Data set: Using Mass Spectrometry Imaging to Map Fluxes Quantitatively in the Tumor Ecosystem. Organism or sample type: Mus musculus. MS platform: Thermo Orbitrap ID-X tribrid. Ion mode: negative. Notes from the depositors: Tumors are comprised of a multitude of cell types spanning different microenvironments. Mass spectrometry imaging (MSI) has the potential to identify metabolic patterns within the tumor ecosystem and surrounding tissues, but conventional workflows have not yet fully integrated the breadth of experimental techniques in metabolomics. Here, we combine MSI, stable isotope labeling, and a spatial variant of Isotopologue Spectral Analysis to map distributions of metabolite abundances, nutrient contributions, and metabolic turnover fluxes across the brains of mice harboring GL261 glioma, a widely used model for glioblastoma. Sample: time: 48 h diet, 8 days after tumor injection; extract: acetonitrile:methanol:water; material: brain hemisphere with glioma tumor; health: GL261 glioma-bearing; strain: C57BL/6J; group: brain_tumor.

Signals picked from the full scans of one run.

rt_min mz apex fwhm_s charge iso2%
5.08 117.066 5.9e3 9 - -
5.08 102.056 4.7e3 15 - -
5.08 119.073 4.1e3 13 - -
5.08 288.022 2.6e3 11 - -
5.11 78.959 3.2e4 21 - -
5.11 96.977 2.4e4 15 - -
5.11 201.070 2.0e4 8 - -
5.11 91.031 1.0e4 11 - -
5.11 194.940 9.7e3 34 - -
5.11 100.986 5.4e3 13 - -
5.11 78.958 4.0e3 23 - -
5.11 134.973 2.6e3 38 - -
5.11 102.020 2.0e3 13 - -
5.11 96.009 2.0e3 15 - -
5.14 240.052 1.2e4 11 - -
5.14 245.068 1.0e4 11 - -
5.14 243.062 1.0e4 11 - -
5.14 244.065 9.9e3 11 - -
5.14 242.058 8.6e3 9 - -
5.14 195.051 7.8e3 9 - -
5.14 200.067 7.3e3 9 - -
5.14 241.055 4.1e3 9 - -
5.14 170.997 3.0e3 15 - -
5.14 270.035 1.9e3 9 - -
5.17 175.025 3.1e4 9 - -
5.17 235.954 2.5e4 49 - -
5.17 157.123 8.8e3 32 - -
5.17 130.931 8.6e3 17 - -
5.17 88.040 7.5e3 17 1 -
5.17 131.046 5.1e3 11 - -
5.17 102.056 4.8e3 13 - -
5.17 92.025 3.6e3 30 - -
5.17 273.046 2.7e3 9 - -
5.17 294.179 2.5e3 40 - -
5.17 191.067 2.4e3 8 - -
5.17 245.114 2.3e3 19 - -
5.21 95.980 3.8e4 24 - -
5.21 195.051 2.5e4 9 - -
5.21 287.101 2.4e4 13 - -
5.21 209.030 2.2e4 41 1 -
5.21 200.068 2.0e4 9 - -
5.21 198.061 1.9e4 11 - -
5.21 125.900 1.3e4 41 - -
5.21 199.064 1.3e4 11 - -
5.21 114.936 1.1e4 9 - -
5.21 197.040 9.8e3 45 - -
5.21 96.970 9.5e3 15 - -
5.21 288.105 9.5e3 13 - -
5.21 99.926 7.8e3 26 - -
5.21 289.108 7.0e3 11 - -
5.21 78.967 6.9e3 66 - -
5.21 197.058 6.9e3 13 - -
5.21 196.054 6.7e3 9 - -
5.21 286.098 6.3e3 11 - -
5.21 285.095 5.9e3 11 - -
5.21 134.047 5.3e3 17 - -
5.21 98.025 4.8e3 19 - -
5.21 107.934 4.4e3 28 - -
5.21 99.020 4.2e3 34 - -
5.21 290.111 3.9e3 11 - -
5.21 117.929 2.7e3 21 - -
5.21 199.001 2.6e3 13 - -
5.21 169.985 2.4e3 9 - -
5.21 236.953 2.4e3 51 - -
5.21 166.957 2.2e3 41 - -
5.21 159.030 2.0e3 13 - -
5.21 116.025 1.9e3 9 - -
5.24 202.011 1.0e4 11 - -
5.24 168.078 9.6e3 8 - -
5.24 173.957 7.9e3 24 - -
5.24 134.036 7.6e3 15 - -
5.24 174.955 4.4e3 43 - -
5.24 167.058 3.6e3 58 - -
5.24 87.003 3.6e3 21 - -
5.24 214.833 3.2e3 34 - -
5.24 304.066 2.7e3 9 - -
5.24 201.067 2.1e3 8 - -
5.27 174.017 2.3e4 13 - -
5.27 201.068 8.1e3 8 - -
5.27 202.048 6.9e3 6 - -
5.27 156.944 6.0e3 49 - -
5.27 116.934 4.5e3 69 - -
5.27 194.030 3.0e3 78 - -
5.30 101.024 3.7e4 74 1 -
5.30 171.030 6.0e3 9 - -
5.30 73.029 4.3e3 11 - -
5.30 192.023 4.0e3 30 - -
5.33 181.044 1.4e4 21 - -
5.33 165.040 1.3e4 7 - -
5.33 99.009 1.1e4 28 - -
5.33 152.047 7.9e3 34 - -
5.33 88.040 7.6e3 24 - -
5.33 111.009 7.3e3 28 - -
5.33 185.007 5.5e3 11 - -
5.33 119.050 5.4e3 7 - -
5.33 96.985 5.2e3 30 - -
5.33 103.043 4.5e3 15 - -
5.33 189.116 4.4e3 7 - -
5.33 187.109 4.2e3 9 - -
5.33 222.094 3.8e3 9 - -
5.33 80.975 3.0e3 26 - -
5.33 102.020 2.7e3 24 - -
5.33 321.049 2.7e3 7 - -
5.33 132.029 2.4e3 24 - -
5.33 515.135 2.3e3 7 - -
5.33 283.079 1.9e3 11 - -
5.36 202.049 3.3e4 11 1 -
5.36 354.032 1.3e4 7 - -
5.36 157.036 1.2e4 7 - -
5.36 146.082 7.4e3 6 - -
5.36 163.040 6.8e3 7 - -
5.36 93.035 6.3e3 7 - -
5.36 262.130 6.2e3 9 - -
5.36 383.122 5.0e3 9 - -
5.36 170.057 4.5e3 7 - -
5.36 93.019 4.2e3 20 - -
5.36 90.019 3.2e3 35 - -
5.36 211.084 2.7e3 9 - -
5.36 363.154 2.3e3 9 - -
5.36 391.155 2.3e3 9 - -
5.36 93.009 2.1e3 37 - -
5.39 87.009 2.3e4 41 - -
5.39 206.103 1.8e4 11 1 -
5.39 73.029 1.2e4 9 - -
5.39 119.050 9.2e3 7 - -
5.39 83.014 5.8e3 11 - -
5.39 160.098 5.2e3 11 - -
5.39 502.279 4.9e3 7 - -
5.39 116.035 3.2e3 32 - -
5.39 141.017 2.9e3 11 - -
5.39 158.040 2.6e3 9 - -
5.39 683.354 2.3e3 7 - -
5.39 304.080 2.3e3 9 - -
5.39 160.061 2.1e3 9 - -
5.42 103.039 3.8e4 9 - -
5.42 101.023 1.3e4 9 - -
5.42 115.003 6.1e3 7 - -
5.42 220.119 4.9e3 15 - -
5.46 308.099 3.0e4 13 1 5
5.46 311.109 1.3e4 11 1 -
5.46 158.119 5.1e3 11 - -
5.46 319.135 3.9e3 9 - -
5.46 317.129 3.2e3 11 - -
5.46 99.045 2.9e3 7 - -
5.46 290.088 2.6e3 9 - -
5.46 91.040 2.2e3 16 - -
5.46 316.126 1.9e3 9 - -
5.46 339.192 1.9e3 7 - -
5.49 512.164 3.5e3 7 - -
5.52 123.902 3.4e4 47 - -
5.52 187.091 2.1e4 7 - -
5.52 132.868 1.3e4 7 - -
5.52 114.936 1.2e4 26 - -
5.52 132.929 4.0e3 80 - -
5.52 176.023 3.6e3 9 - -
5.52 136.863 3.1e3 9 - -
5.52 121.041 3.1e3 13 - -
5.55 359.043 2.5e4 11 1 8
5.55 352.060 2.4e4 11 1 -
5.55 176.026 2.1e4 11 - -
5.55 125.900 1.4e4 20 - -
5.55 119.017 1.3e4 9 - -
5.55 87.008 1.2e4 9 - -
5.55 367.052 1.2e4 20 1 -
5.55 365.064 1.1e4 9 - -
5.55 173.496 9.5e3 13 - -
5.55 130.931 9.5e3 26 - -
5.55 176.024 7.4e3 9 - -
5.55 134.865 6.7e3 15 - -
5.55 356.072 6.5e3 13 - -
5.55 71.014 5.4e3 16 - -
5.55 212.835 5.3e3 16 - -
5.55 358.046 5.3e3 9 - -
5.55 127.897 5.2e3 30 - -
5.55 98.025 5.0e3 44 - -
5.55 214.833 4.8e3 22 1 57
5.55 179.034 4.5e3 13 - -
5.55 373.072 4.2e3 20 - -
5.55 130.087 4.2e3 7 - -
5.55 196.867 3.6e3 24 - -
5.55 470.062 3.3e3 11 - -
5.55 112.988 3.1e3 37 - -
5.55 362.053 3.0e3 13 - -
5.55 116.035 3.0e3 24 - -
5.55 205.833 2.8e3 9 - -
5.55 294.029 2.7e3 16 - -
5.55 484.133 2.4e3 7 - -
5.55 223.799 2.3e3 9 - -
5.55 386.112 2.1e3 15 - -
5.55 89.941 2.1e3 28 - -
5.55 241.031 2.0e3 7 - -
5.55 364.067 2.0e3 9 - -
5.58 238.021 3.2e4 20 1 -
5.58 180.037 2.7e4 11 - -
5.58 373.039 2.5e4 11 1 4
5.58 90.019 2.4e4 15 - -
5.58 105.936 1.8e4 33 - -
5.58 354.068 1.5e4 11 - -
5.58 253.002 1.2e4 11 - -
5.58 184.082 1.1e4 7 - -
5.58 379.060 1.1e4 9 - -
5.58 173.494 8.4e3 11 - -
5.58 107.934 7.4e3 34 - -
5.58 175.017 7.2e3 11 - -
5.58 385.063 7.1e3 20 1 -
5.58 156.946 7.1e3 41 - -
5.58 372.032 6.6e3 11 - -
5.58 134.866 6.6e3 13 - -
5.58 234.992 6.4e3 11 - -
5.58 244.041 6.4e3 20 - -
5.58 102.056 6.2e3 16 - -
5.58 355.071 5.9e3 9 - -
5.58 350.049 5.7e3 11 - -
5.58 116.934 5.6e3 20 - -
5.58 358.047 5.6e3 9 - -
5.58 363.097 5.5e3 11 - -
5.58 175.015 3.6e3 7 - -
5.58 113.024 3.5e3 18 - -
5.58 391.083 3.3e3 17 - -
5.58 194.869 3.2e3 31 - -
5.58 393.014 3.2e3 9 - -
5.58 378.053 2.8e3 7 - -
5.58 360.087 2.8e3 9 - -
5.58 155.002 2.7e3 13 - -
5.58 102.020 2.3e3 11 - -
5.58 175.044 2.2e3 9 - -
5.58 127.004 2.0e3 9 - -
5.58 203.834 2.0e3 13 - -
5.58 377.052 2.0e3 11 - -
5.58 174.967 1.9e3 11 - -
5.61 174.957 1.0e4 63 - -
5.61 181.072 9.0e3 15 - -
5.61 186.088 9.0e3 7 - -
5.61 355.070 7.1e3 13 - -
5.61 371.110 6.2e3 9 - -
5.61 185.085 5.5e3 11 - -
5.61 183.078 5.3e3 13 - -
5.61 182.075 5.0e3 13 - -
5.61 175.040 3.1e3 11 - -
5.61 389.014 2.3e3 9 - -
5.64 197.007 1.0e4 17 - -
5.64 134.047 4.5e3 15 - -
5.64 127.897 4.3e3 7 - -
5.64 278.999 3.3e3 18 - -
5.64 434.954 2.6e3 15 - -
5.64 203.027 2.3e3 13 - -
5.64 355.980 2.1e3 18 - -
5.64 105.038 1.9e3 13 - -
5.67 77.970 6.8e3 21 - -
5.67 75.009 4.0e3 37 - -
5.67 209.074 3.2e3 11 - -
5.70 154.947 2.9e4 6 - -
5.70 194.905 9.0e3 8 - -
5.70 173.093 5.1e3 13 - -
5.70 274.950 2.2e3 17 - -
5.73 116.928 3.0e4 9 - -
5.73 96.977 1.8e4 15 - -
5.73 356.976 5.9e3 18 - -
5.73 159.030 4.6e3 11 - -
5.73 99.020 3.6e3 39 - -
5.73 330.980 3.5e3 11 - -
5.73 263.071 2.0e3 11 - -
5.73 352.962 2.0e3 13 - -
5.76 174.957 1.0e4 15 - -
5.76 201.071 1.0e4 11 - -
5.76 104.043 9.6e3 26 - -
5.76 157.123 7.2e3 37 - -
5.76 100.986 6.8e3 19 - -
5.76 121.029 3.9e3 21 - -
5.76 131.035 3.3e3 10 - -
5.76 134.973 2.4e3 11 - -
5.76 258.921 2.3e3 13 - -
5.76 196.062 2.3e3 13 - -
5.79 95.980 2.9e4 8 - -
5.79 112.052 1.8e4 84 - -
5.79 194.940 1.2e4 11 - -
5.79 292.892 8.0e3 11 - -
5.79 155.947 7.9e3 11 1 -
5.79 276.932 6.5e3 13 - -
5.79 198.954 5.7e3 13 - -
5.79 176.929 4.7e3 11 - -
5.79 267.072 4.3e3 15 - -
5.79 144.975 4.2e3 17 - -
5.79 87.004 3.8e3 37 - -
5.79 474.843 3.8e3 11 - -
5.79 157.014 3.8e3 15 - -
5.79 234.924 3.0e3 21 - -
5.79 96.970 2.8e3 44 - -
5.79 364.985 2.4e3 11 - -
5.79 169.098 2.4e3 23 - -
5.79 358.880 2.1e3 8 - -
5.79 311.094 2.1e3 10 - -
5.79 116.959 1.9e3 30 - -
5.83 147.030 3.7e4 17 1 3
5.83 232.925 2.4e4 10 - -
5.83 209.030 2.1e4 15 - -
5.83 159.030 1.5e4 10 - -
5.83 272.883 1.1e4 13 - -
5.83 173.957 9.8e3 11 1 -
5.83 336.898 9.3e3 11 1 -
5.83 310.902 7.9e3 10 - -
5.83 237.125 7.0e3 23 1 -
5.83 174.955 6.6e3 10 - -
5.83 117.929 5.8e3 15 - -
5.83 156.944 5.7e3 13 - -
5.83 313.931 5.0e3 11 - -
5.83 284.268 4.8e3 17 - -
5.83 247.104 3.9e3 11 - -
5.83 105.038 3.7e3 13 - -
5.83 236.953 3.7e3 10 - -
5.83 414.876 3.6e3 11 1 -
5.83 166.957 3.5e3 11 - -
5.83 391.141 3.5e3 8 - -
5.83 117.019 3.4e3 17 - -
5.83 132.038 3.4e3 11 - -
5.83 233.924 3.3e3 10 - -
5.83 136.052 3.2e3 13 - -
5.83 396.865 3.1e3 10 - -
5.83 234.933 3.0e3 10 - -
5.83 154.062 2.7e3 13 - -
5.83 335.902 2.5e3 10 - -
5.83 114.934 2.5e3 17 - -
5.83 382.996 2.3e3 11 - -
5.83 192.911 2.1e3 13 - -
5.83 350.861 2.0e3 10 - -
5.83 392.145 1.9e3 8 - -
5.83 237.951 1.9e3 10 - -
5.86 93.001 2.6e4 134 - -
5.86 201.071 1.7e4 9 - -
5.86 99.926 1.4e4 13 - -
5.86 195.906 8.1e3 13 - -
5.86 88.040 7.0e3 17 - -
5.86 383.114 6.0e3 10 - -
5.86 388.131 5.6e3 10 - -
5.86 389.135 5.1e3 10 - -
5.86 390.138 5.0e3 10 - -
5.86 135.048 4.4e3 11 - -
5.86 134.045 4.2e3 13 - -
5.86 133.042 3.5e3 11 - -
5.86 146.046 3.4e3 17 - -
5.86 387.128 3.3e3 10 - -
5.86 310.100 3.1e3 11 - -
5.86 200.068 3.1e3 15 - -
5.86 198.061 2.6e3 11 - -
5.86 188.056 2.2e3 21 - -
5.86 199.064 2.1e3 11 - -
5.86 118.927 2.0e3 10 - -
5.89 292.016 1.2e4 8 - -
5.89 375.950 8.1e3 8 - -
5.89 134.036 4.9e3 13 - -
5.89 265.048 4.0e3 6 - -
5.89 231.099 2.8e3 15 - -
5.92 297.973 3.5e4 8 - -
5.92 271.004 3.1e4 11 - -
5.92 129.019 2.9e4 17 - -
5.92 81.953 8.8e3 18 - -
5.92 118.049 6.9e3 9 - -
5.92 92.022 6.8e3 13 - -
5.92 80.965 5.4e3 15 - -
5.92 372.119 4.3e3 8 - -
5.92 106.980 3.7e3 14 - -
5.92 266.940 3.3e3 8 - -
5.92 273.000 2.3e3 14 - -
5.92 299.969 2.1e3 11 - -
5.92 188.963 2.0e3 8 - -
5.92 298.972 1.9e3 11 - -
5.95 74.025 1.2e4 15 - -
6.01 125.006 2.8e4 11 1 26
6.01 81.962 6.1e3 7 - -
6.01 204.079 4.2e3 13 - -
6.01 210.910 2.8e3 9 - -
6.04 249.018 3.2e4 12 1 -
6.04 124.004 2.7e4 12 - -
6.04 106.981 2.3e4 14 - -
6.04 624.068 2.1e4 11 1 27
6.04 351.064 1.2e4 12 - -
6.04 749.085 9.2e3 11 - -
6.04 80.957 7.9e3 9 - -
6.04 874.099 6.5e3 11 - -
6.04 599.097 2.8e3 9 - -
6.04 699.142 2.0e3 9 - -
6.07 125.007 3.6e4 14 1 20
6.07 477.092 3.6e4 10 - -
6.07 478.095 3.5e4 12 - -
6.07 479.098 1.9e4 14 1 20
6.07 475.084 1.8e4 12 - -
6.07 474.082 1.6e4 12 - -
6.07 80.965 1.5e4 9 - -
6.07 346.046 1.3e4 12 - -
6.07 596.087 1.2e4 10 - -
6.07 165.058 1.2e4 7 - -
6.07 721.103 9.8e3 10 - -
6.07 134.047 9.0e3 36 - -
6.07 88.040 8.4e3 11 - -
6.07 77.970 8.2e3 19 - -
6.07 726.120 7.9e3 9 1 -
6.07 164.000 7.0e3 20 - -
6.07 601.104 6.5e3 14 - -
6.07 236.000 5.0e3 12 - -
6.07 602.108 5.0e3 10 - -
